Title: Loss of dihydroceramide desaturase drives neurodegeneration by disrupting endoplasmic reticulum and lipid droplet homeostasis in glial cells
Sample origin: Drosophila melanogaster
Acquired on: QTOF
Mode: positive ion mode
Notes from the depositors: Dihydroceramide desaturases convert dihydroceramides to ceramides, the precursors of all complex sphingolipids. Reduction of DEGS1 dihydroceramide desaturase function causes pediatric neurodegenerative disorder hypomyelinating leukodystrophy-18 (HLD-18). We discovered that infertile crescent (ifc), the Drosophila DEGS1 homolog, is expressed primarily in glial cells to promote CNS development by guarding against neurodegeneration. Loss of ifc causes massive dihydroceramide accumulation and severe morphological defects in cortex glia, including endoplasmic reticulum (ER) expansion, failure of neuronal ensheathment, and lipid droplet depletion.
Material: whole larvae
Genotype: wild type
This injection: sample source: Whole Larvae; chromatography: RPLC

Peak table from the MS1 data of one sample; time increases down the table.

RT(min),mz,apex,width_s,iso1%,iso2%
23.98,276.196,1.4e3,49,-,-
24.03,59.060,1.6e3,59,-,-
24.07,964.926,5.0e3,7,70,25
24.07,976.926,1.7e3,6,54,-
24.08,906.847,5.9e3,6,68,-
24.08,950.910,3.5e3,6,75,-
24.08,990.941,2.2e3,6,61,-
24.08,911.802,1.5e3,5,64,-
24.08,885.788,3.1e3,6,77,-
24.08,369.351,1.5e3,16,-,-
24.09,932.863,1.8e3,11,-,-
24.10,274.156,1.6e3,35,-,-
24.11,432.285,1.5e3,24,-,-
24.12,933.866,1.6e3,10,-,-
24.14,806.795,1.4e3,4,-,-
24.17,97.064,1.9e3,6,-,-
24.19,895.851,1.7e3,14,-,-
24.19,517.427,1.5e3,21,-,-
24.20,920.863,1.5e3,14,86,-
24.21,344.234,1.4e3,46,-,-
24.24,504.353,1.5e3,276,-,-
24.27,586.504,1.5e3,154,-,-
24.28,992.957,5.5e3,6,-,-
24.28,994.964,1.6e3,6,-,-
24.28,74.096,1.4e3,20,-,-
24.29,978.942,3.5e3,6,73,-
24.30,913.818,2.7e3,5,65,-
24.31,993.961,3.5e3,6,-,-
24.31,934.879,2.4e3,7,78,-
24.33,960.893,1.4e3,10,77,-
24.36,834.827,1.7e3,4,79,-
24.39,1006.972,1.4e3,11,76,-
24.40,369.352,1.9e3,10,-,-
24.42,922.879,2.8e3,9,84,-
24.43,96.068,1.4e3,39,-,-
24.50,936.895,3.7e3,8,62,-
24.50,395.257,1.5e3,134,-,-
24.52,1020.988,1.4e3,9,-,-
24.55,149.023,2.0e3,69,-,-
24.55,540.447,1.4e3,126,-,-
24.58,951.913,1.5e3,7,-,-
24.58,448.328,1.4e3,36,-,-
24.59,862.857,2.6e3,5,56,-
24.59,432.287,1.7e3,17,-,-
24.71,82.945,1.4e3,9,-,-
24.72,964.926,2.3e3,7,60,-
24.73,502.320,2.1e3,122,-,-
24.75,504.353,1.4e3,44,-,-
24.76,84.960,1.5e3,106,-,-
24.77,213.191,1.4e3,42,-,-
24.79,432.284,1.5e3,11,-,-
24.81,890.889,4.5e3,5,62,22
24.91,992.957,1.4e3,6,80,-
24.92,344.234,1.5e3,15,-,-
24.98,502.411,1.7e3,195,-,-
24.98,92.012,1.5e3,52,-,-
25.01,138.128,1.7e3,86,-,-
25.01,213.191,1.4e3,47,-,-
25.16,96.068,1.6e3,29,-,-
25.18,59.060,1.9e3,100,-,-
25.22,274.156,1.4e3,4,-,-
25.31,302.305,1.6e3,165,-,-
25.39,522.597,1.5e3,199,-,-
25.43,432.286,1.5e3,76,-,-
25.44,123.088,2.4e3,29,-,-
25.44,74.096,1.5e3,37,-,-
25.55,448.328,1.4e3,31,-,-
25.56,736.542,1.4e3,107,-,-
25.69,123.087,2.1e3,18,-,-
25.74,476.310,1.3e3,39,-,-
25.76,123.086,2.2e3,5,-,-
25.79,93.037,1.5e3,58,-,-
25.96,344.233,1.4e3,29,-,-
26.08,90.976,1.3e3,5,-,-
26.11,290.269,1.6e3,165,-,-
26.13,96.068,1.5e3,6,-,-
26.25,154.142,1.4e3,4,-,-
26.38,84.960,1.4e3,18,-,-
26.42,556.442,1.4e3,182,-,-
26.43,540.447,1.4e3,34,-,-
26.44,93.037,1.7e3,24,-,-
26.48,432.285,1.4e3,22,-,-
26.52,476.311,1.4e3,32,-,-
26.57,135.003,1.6e3,32,-,-
